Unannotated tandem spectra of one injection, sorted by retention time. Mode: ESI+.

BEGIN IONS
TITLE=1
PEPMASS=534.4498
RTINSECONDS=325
534.4481 100
517.3323 94
88.1123 67
419.2299 39
439.1528 29
185.1576 22
397.0508 22
144.1092 13
363.1942 5
END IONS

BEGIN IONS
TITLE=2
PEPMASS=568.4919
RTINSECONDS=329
568.4935 100
88.1131 28
439.2058 6
551.4407 6
551.3299 5
533.4120 3
551.2966 3
59.0639 2
330.1889 2
495.2756 2
377.1148 1
END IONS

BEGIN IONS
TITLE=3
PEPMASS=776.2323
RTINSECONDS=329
776.2319 100
371.1008 33
355.0689 29
445.1183 19
429.0868 16
741.1938 14
503.1034 13
281.0498 12
341.0170 11
519.1378 5
297.0811 5
266.9987 5
223.0621 5
389.1116 2
415.0351 2
207.0311 1
END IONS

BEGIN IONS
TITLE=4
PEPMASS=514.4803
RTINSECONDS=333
514.4854 100
88.1133 54
413.2574 21
413.2739 18
479.3832 10
171.0280 7
113.0632 7
497.3589 5
247.1333 4
219.1774 3
479.4206 2
END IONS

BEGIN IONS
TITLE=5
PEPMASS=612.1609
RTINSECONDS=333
612.1615 100
355.0699 69
281.0498 60
595.1390 44
223.0636 16
475.0038 15
487.0822 10
281.0716 9
356.0652 7
373.0899 7
371.0993 7
489.8941 7
357.0768 7
297.0897 5
207.0325 5
297.0699 3
END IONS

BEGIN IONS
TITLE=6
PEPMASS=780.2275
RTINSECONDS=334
780.2283 100
745.1902 12
373.0971 11
357.0656 7
372.1008 6
447.1141 5
449.1133 5
283.0424 4
358.0646 4
448.1199 4
431.0837 4
432.0917 4
375.0873 4
341.0171 3
374.1036 3
343.0141 3
281.0471 3
371.0988 3
END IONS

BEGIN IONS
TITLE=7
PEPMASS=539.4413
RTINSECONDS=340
539.4386 100
59.0629 20
88.1125 17
261.1131 9
522.4371 7
522.4074 6
481.2611 5
504.3497 2
495.2986 1
522.3866 1
END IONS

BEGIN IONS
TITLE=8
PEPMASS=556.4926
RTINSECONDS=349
556.4934 100
88.1128 32
371.2272 12
327.2124 4
521.3941 3
500.3275 3
539.4333 2
133.0878 2
539.3998 2
177.1179 1
END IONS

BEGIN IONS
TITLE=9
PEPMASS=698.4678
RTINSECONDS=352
698.4738 100
681.4721 19
547.4000 15
88.1122 6
413.3210 6
119.0839 3
529.3838 3
267.2634 3
555.3149 2
301.1310 2
307.1492 1
397.2535 1
611.3477 1
513.2573 1
END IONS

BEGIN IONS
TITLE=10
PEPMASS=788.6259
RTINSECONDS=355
788.6190 100
184.0743 11
603.5433 4
771.5792 4
397.2832 4
664.7946 2
647.4774 2
398.3035 2
770.5952 2
705.4990 2
770.7852 1
697.5122 1
177.1384 1
397.3070 1
770.7244 1
758.5399 1
647.5204 1
492.3804 1
END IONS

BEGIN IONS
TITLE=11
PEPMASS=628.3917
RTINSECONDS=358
611.3606 100
499.2384 26
555.3022 23
628.3875 6
END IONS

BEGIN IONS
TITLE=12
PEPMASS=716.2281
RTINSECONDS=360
716.2244 100
429.0881 27
355.0665 24
371.1022 22
667.1674 11
341.0204 10
445.1112 8
681.2005 7
237.0779 7
281.0508 5
267.0029 5
651.1255 3
445.1345 3
184.0767 2
438.1828 2
297.0787 2
415.0419 1
400.9702 1
END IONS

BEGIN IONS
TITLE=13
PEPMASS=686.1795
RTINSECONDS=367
686.1824 100
355.0683 50
371.1006 39
281.0493 22
391.2836 21
429.0867 14
297.0874 8
279.1606 8
223.0650 7
149.0213 7
266.9938 6
207.0301 4
373.0694 3
341.0223 3
669.1287 3
408.3113 3
373.0808 2
END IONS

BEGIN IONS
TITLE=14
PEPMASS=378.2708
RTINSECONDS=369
378.2696 100
369.2591 27
257.9583 15
162.9502 14
100.1133 12
264.2635 12
162.9433 8
278.2800 7
264.2831 5
222.0182 4
83.0876 3
136.9411 2
END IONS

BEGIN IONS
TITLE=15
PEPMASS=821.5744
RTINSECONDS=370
739.5721 100
821.5704 92
680.4988 12
556.5037 10
680.4724 5
END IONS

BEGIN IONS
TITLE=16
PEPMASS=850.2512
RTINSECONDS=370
850.2491 100
355.0690 42
371.1007 32
445.1185 20
815.2123 18
429.0866 16
341.0174 11
281.0498 10
503.1020 7
266.9984 4
297.0809 4
519.1373 4
223.0625 3
577.1245 3
415.0345 2
END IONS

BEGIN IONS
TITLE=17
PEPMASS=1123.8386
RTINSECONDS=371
1123.8265 100
739.5655 61
680.4965 14
740.5832 3
556.5092 3
END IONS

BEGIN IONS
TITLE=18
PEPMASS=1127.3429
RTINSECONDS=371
1127.3481 100
739.5679 89
740.5760 45
680.4985 23
681.5172 4
681.4949 4
END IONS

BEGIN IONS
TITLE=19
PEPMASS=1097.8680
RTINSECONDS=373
739.5717 100
1097.8607 65
680.5056 14
740.5737 6
END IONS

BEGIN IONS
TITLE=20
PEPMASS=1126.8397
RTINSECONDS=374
1126.8308 100
739.5798 44
739.5512 23
1065.9663 17
740.5591 8
1106.7300 8
680.5120 8
740.5822 7
740.6057 6
941.5593 2
END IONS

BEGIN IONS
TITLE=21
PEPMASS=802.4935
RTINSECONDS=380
802.4894 100
715.4573 44
532.2322 18
445.2019 13
223.9708 3
579.5327 2
END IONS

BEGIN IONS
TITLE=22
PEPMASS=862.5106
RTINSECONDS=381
802.4880 100
715.4560 56
532.2328 21
445.1978 11
862.5020 5
END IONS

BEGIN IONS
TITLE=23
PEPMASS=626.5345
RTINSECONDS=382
609.5094 100
327.2571 51
295.2276 51
309.2438 45
277.2163 30
355.0785 10
193.1152 5
199.1358 5
591.5187 5
165.1219 4
END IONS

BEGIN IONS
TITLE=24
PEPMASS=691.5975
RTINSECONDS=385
413.2635 100
301.1401 27
691.5902 25
END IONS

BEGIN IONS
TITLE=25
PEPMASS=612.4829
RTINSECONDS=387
612.4844 100
549.4507 41
539.3928 22
269.1012 12
251.0906 10
183.1365 9
465.3999 9
521.3807 8
195.0986 7
556.3040 5
500.2466 5
223.0951 4
477.4066 4
577.4511 4
556.4193 4
225.1104 3
279.1554 3
465.3769 2
END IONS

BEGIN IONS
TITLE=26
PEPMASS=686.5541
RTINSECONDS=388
391.2852 100
686.5561 66
523.4717 58
279.1574 41
149.0228 29
441.3197 13
167.0319 8
205.0888 8
408.3125 6
413.3031 6
413.2831 6
261.1477 4
END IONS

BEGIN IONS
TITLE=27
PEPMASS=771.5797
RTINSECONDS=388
582.5456 100
771.5789 49
580.5367 42
581.5399 35
754.5519 19
754.5798 4
END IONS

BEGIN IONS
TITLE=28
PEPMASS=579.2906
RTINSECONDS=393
301.1403 100
579.2938 26
END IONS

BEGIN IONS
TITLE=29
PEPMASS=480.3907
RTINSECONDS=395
480.3930 100
88.1116 26
89.1152 14
167.9920 9
210.1121 8
478.7463 6
128.0365 4
165.0950 3
421.3246 1
END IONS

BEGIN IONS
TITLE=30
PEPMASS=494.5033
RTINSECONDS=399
494.5012 100
476.2297 58
59.0632 21
102.1278 20
477.4034 13
103.1304 11
325.2120 9
293.1869 5
309.2413 3
167.9957 3
END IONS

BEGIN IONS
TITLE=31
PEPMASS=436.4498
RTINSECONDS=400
436.4517 100
354.3748 22
391.2838 19
149.0238 14
419.3131 5
377.1258 5
279.1548 4
261.1541 3
376.2742 3
167.0369 2
377.1488 2
419.3607 2
353.2616 1
261.0544 1
160.9885 1
END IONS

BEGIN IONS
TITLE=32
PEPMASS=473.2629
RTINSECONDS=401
473.2645 100
413.2670 23
59.0628 12
301.1486 5
415.2751 1
414.2719 1
END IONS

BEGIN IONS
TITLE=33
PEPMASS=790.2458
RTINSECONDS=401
790.2402 100
730.4551 29
355.0677 26
237.0759 21
371.1006 17
281.0472 16
429.0750 16
445.1360 13
415.0422 12
503.1089 12
371.0871 8
445.1070 7
741.1918 7
207.0339 6
341.0208 6
730.4247 5
730.3877 2
END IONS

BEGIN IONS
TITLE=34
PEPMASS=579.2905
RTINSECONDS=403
301.1414 100
579.2924 23
END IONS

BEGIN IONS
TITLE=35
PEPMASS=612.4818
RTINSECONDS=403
612.4885 100
549.4620 32
183.1374 15
567.4453 9
195.0993 9
279.1653 8
549.4291 7
465.3857 7
595.4564 6
533.4617 5
500.2393 5
595.4857 4
567.4780 4
531.4268 4
493.3879 4
223.0896 3
281.0383 3
577.4475 3
END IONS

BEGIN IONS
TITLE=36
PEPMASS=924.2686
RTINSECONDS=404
924.2683 100
355.0700 33
371.1007 32
429.0882 28
445.1197 22
889.2329 20
341.0175 11
281.0498 8
503.1075 5
519.1379 4
266.9982 4
223.0611 3
297.0804 3
651.1470 2
415.0382 2
221.0838 1
END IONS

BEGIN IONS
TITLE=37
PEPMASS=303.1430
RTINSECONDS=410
59.0630 100
88.1087 81
138.9675 77
220.9709 64
97.0985 43
226.1953 33
END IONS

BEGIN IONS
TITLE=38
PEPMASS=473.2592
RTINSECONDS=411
473.2621 100
413.2701 17
59.0609 7
456.4144 5
59.0678 3
301.1424 1
END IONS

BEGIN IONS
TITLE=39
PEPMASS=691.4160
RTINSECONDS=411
413.2643 100
691.4161 35
301.1400 30
END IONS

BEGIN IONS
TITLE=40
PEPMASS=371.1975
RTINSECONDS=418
59.0628 100
129.0555 72
371.2009 51
147.0657 44
268.9834 42
266.9975 22
101.0644 19
259.1876 17
111.0446 16
241.1753 16
354.2238 14
164.9573 13
71.0920 6
101.0563 5
355.2339 5
END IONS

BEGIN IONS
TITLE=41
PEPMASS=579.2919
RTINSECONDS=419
301.1400 100
579.2944 27
END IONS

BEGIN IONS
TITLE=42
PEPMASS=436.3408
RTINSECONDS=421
436.3414 100
354.3792 48
149.0218 43
391.2900 27
419.3203 15
377.1152 14
279.1720 7
279.1573 5
END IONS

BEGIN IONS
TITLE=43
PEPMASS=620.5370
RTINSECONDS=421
620.5287 100
525.2090 18
562.4793 16
525.2366 16
59.0628 6
544.4699 4
555.2775 2
88.1101 1
225.1141 1
END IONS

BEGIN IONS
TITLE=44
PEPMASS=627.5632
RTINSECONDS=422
627.5612 100
610.4939 41
515.2094 34
515.2601 21
571.2623 19
301.1511 18
277.2139 18
59.0625 13
610.5278 12
327.2533 11
278.2197 10
459.1429 10
413.2671 10
309.2360 8
610.4172 6
282.0553 4
165.1301 3
592.5132 3
END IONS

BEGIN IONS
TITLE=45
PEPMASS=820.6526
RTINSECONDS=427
762.6011 100
820.6504 24
184.0725 10
END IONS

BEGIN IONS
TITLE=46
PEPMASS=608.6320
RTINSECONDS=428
591.3568 100
91.0590 39
END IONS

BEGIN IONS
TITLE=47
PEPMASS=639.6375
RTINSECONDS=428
639.6339 100
88.1125 22
534.5296 13
552.5381 9
264.2654 4
637.6034 2
516.5190 1
END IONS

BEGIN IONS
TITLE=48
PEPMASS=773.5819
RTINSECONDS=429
762.5981 100
184.0706 13
725.4988 12
601.5157 10
763.5845 10
763.6083 6
492.3357 5
492.3565 5
END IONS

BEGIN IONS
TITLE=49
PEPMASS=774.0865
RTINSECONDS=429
762.5972 100
763.6140 66
763.5816 31
774.0827 23
184.0739 18
579.5445 12
725.5037 11
601.5027 11
580.5316 11
726.5082 9
END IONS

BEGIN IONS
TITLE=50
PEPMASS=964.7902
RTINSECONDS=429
574.5138 100
964.7885 54
413.2654 16
END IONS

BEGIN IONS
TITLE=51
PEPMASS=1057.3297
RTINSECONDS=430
1057.3345 100
781.5752 83
492.3341 11
574.5399 6
574.5145 5
646.4421 4
782.0155 3
END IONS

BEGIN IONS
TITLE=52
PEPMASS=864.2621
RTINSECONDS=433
864.2661 100
355.0700 21
371.1013 14
815.2093 13
445.1197 11
429.0876 8
281.0511 6
341.0174 6
503.1066 5
237.0779 5
829.2300 4
577.1248 3
519.1360 2
267.0034 2
762.5845 2
763.6002 1
415.0407 1
295.0959 1
END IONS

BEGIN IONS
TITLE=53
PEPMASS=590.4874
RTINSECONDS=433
590.4814 100
573.3948 13
291.2355 7
534.4533 6
573.4130 3
89.0598 3
END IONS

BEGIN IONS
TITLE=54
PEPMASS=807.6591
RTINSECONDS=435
579.5340 100
807.6549 89
720.5587 79
END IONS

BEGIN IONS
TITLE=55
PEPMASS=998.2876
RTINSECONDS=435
998.2911 100
371.1008 18
355.0695 16
429.0884 14
445.1206 13
963.2530 12
503.1064 7
341.0170 6
281.0512 5
519.1392 2
266.9998 2
297.0844 1
223.0649 1
415.0356 1
221.0816 1
725.1661 1
END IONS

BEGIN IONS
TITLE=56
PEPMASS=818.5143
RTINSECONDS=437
758.5009 100
818.5233 53
715.4581 15
445.2051 5
END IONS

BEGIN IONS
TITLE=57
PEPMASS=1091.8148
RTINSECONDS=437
742.5441 100
1091.8042 90
579.5313 66
720.5557 66
580.5391 31
743.5330 29
721.5592 27
742.5064 21
765.5364 16
539.4018 12
601.5334 11
579.5617 6
764.5275 6
699.4720 6
700.5061 5
699.4930 5
835.5112 4
721.5306 4
END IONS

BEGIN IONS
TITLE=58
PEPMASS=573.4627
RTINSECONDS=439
573.4671 100
59.0639 12
END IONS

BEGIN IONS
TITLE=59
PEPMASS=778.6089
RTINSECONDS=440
778.6135 100
579.5391 60
720.5450 29
743.5976 14
743.6454 11
725.6002 6
720.5813 6
776.1402 5
743.4773 5
579.5079 5
371.3167 5
593.5523 4
206.9896 3
743.6567 3
743.6292 3
END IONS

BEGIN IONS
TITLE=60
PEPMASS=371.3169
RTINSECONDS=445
371.3149 100
259.1857 59
59.0615 44
129.0542 28
59.0685 21
101.0625 19
166.9481 8
95.0822 6
END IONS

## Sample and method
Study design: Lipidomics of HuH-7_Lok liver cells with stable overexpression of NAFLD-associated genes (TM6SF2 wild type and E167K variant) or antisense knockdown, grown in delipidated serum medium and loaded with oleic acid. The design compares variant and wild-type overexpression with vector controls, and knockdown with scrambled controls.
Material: lipid standards
Run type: standard
Method: positive mode QTOF
Study: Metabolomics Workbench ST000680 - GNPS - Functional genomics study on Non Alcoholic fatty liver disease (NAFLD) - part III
